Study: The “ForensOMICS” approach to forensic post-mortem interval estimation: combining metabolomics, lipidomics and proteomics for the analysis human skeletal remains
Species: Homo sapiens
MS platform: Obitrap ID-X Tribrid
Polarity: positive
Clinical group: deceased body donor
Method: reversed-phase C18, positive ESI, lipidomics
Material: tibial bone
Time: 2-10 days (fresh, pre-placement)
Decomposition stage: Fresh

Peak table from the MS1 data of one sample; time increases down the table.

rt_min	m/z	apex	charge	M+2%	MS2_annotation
6.37	659.520	2.8e6	1	14
6.43	703.576	3.1e8	1	11
6.43	725.558	2.0e7	1	11
6.46	733.559	6.7e6	-	-
6.49	732.555	1.4e7	-	-
6.49	782.571	5.1e6	1	21
6.52	798.646	3.3e6	1	16
6.52	680.584	2.9e6	-	-
6.56	729.592	6.2e6	1	17	C41H81N2O6P [M+H]+
6.57	824.662	5.1e6	1	-
6.57	1194.819	4.7e6	1	35
6.69	758.571	3.6e7	1	12	C42H81NO8P+
6.76	784.586	5.8e6	1	16
6.76	548.729	2.5e6	-	-
6.77	492.479	2.9e6	1	-	C32H62NO2+
6.77	510.489	2.5e6	1	-	Cer 32:1;O2, C32H63NO3 [M+H]+
6.80	705.592	3.3e7	1	12	C39H82N2O6P+
6.96	717.592	1.3e7	1	12	C40H81N2O6P [M+H]+
7.07	808.667	2.6e6	1	-
7.15	936.750	7.0e6	1	-
7.15	964.781	5.7e6	1	-
7.15	962.766	4.9e6	1	-
7.15	824.662	3.4e6	-	-
7.15	1036.773	2.8e6	1	-
7.15	1080.800	2.8e6	-	-
7.15	840.693	2.7e6	1	-
7.15	1124.826	2.7e6	1	-
7.15	980.776	2.6e6	1	-
7.15	910.733	2.5e6	1	-
7.16	908.719	4.7e6	1	-
7.16	920.755	4.6e6	1	-
7.16	934.735	4.2e6	1	-
7.16	892.724	4.1e6	1	-
7.16	866.708	3.4e6	1	-
7.16	670.527	2.9e6	1	-
7.16	798.646	2.8e6	-	-
7.16	633.508	2.6e6	1	-
7.16	882.703	2.5e6	1	-
7.21	628.552	2.9e6	1	-
7.23	656.583	3.8e6	1	-
